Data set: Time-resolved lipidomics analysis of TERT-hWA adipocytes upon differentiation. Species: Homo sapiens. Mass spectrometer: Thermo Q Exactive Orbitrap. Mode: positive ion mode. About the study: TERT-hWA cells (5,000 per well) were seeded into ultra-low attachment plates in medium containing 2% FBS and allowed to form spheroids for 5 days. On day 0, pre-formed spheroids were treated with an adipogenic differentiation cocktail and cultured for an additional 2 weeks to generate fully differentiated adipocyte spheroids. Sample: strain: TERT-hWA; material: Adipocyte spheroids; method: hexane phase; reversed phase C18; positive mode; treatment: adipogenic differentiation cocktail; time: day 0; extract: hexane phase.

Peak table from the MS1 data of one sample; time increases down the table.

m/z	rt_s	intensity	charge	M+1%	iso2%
251.1269	760	5.3e4	-	-	-
269.0746	760	5.0e4	-	-	-
385.1541	760	4.4e4	-	-	-
317.1362	760	3.7e4	-	-	-
631.8097	760	3.5e4	-	-	-
299.1470	763	5.7e4	-	-	-
551.5523	763	5.7e4	-	-	-
306.1915	763	4.9e4	-	-	-
845.8009	763	3.4e4	-	-	-
982.2589	766	8.9e4	1	89	95
687.4413	766	4.5e4	-	-	-
295.1156	766	4.1e4	-	-	-
284.1862	766	4.0e4	-	-	-
332.0059	766	3.6e4	-	-	-
678.5281	768	1.9e5	-	-	-
299.2581	768	1.6e5	-	-	-
1000.8184	768	1.2e5	1	71	-
406.2807	768	1.2e5	1	28	-
588.5584	768	1.2e5	-	-	-
346.3331	768	1.1e5	-	-	-
740.6411	768	1.0e5	-	-	-
625.5080	768	1.0e5	-	-	-
654.5473	768	8.3e4	-	-	-
590.3977	768	7.9e4	-	-	-
290.1964	768	6.5e4	-	-	-
334.2227	768	5.8e4	-	-	-
448.2914	768	5.4e4	-	-	-
759.5352	768	4.8e4	-	-	-
830.8086	768	4.0e4	-	-	-
297.1686	768	4.0e4	-	-	-
529.4625	771	2.2e5	-	-	-
566.5517	771	2.2e5	1	43	-
597.4866	771	1.3e5	-	-	-
733.5384	771	9.4e4	1	44	-
620.5619	771	6.4e4	-	-	-
316.1754	771	3.8e4	-	-	-
332.9995	771	3.5e4	-	-	-
271.1156	774	7.4e4	-	-	-
316.2122	774	5.5e4	-	-	-
339.1418	774	4.7e4	-	-	-
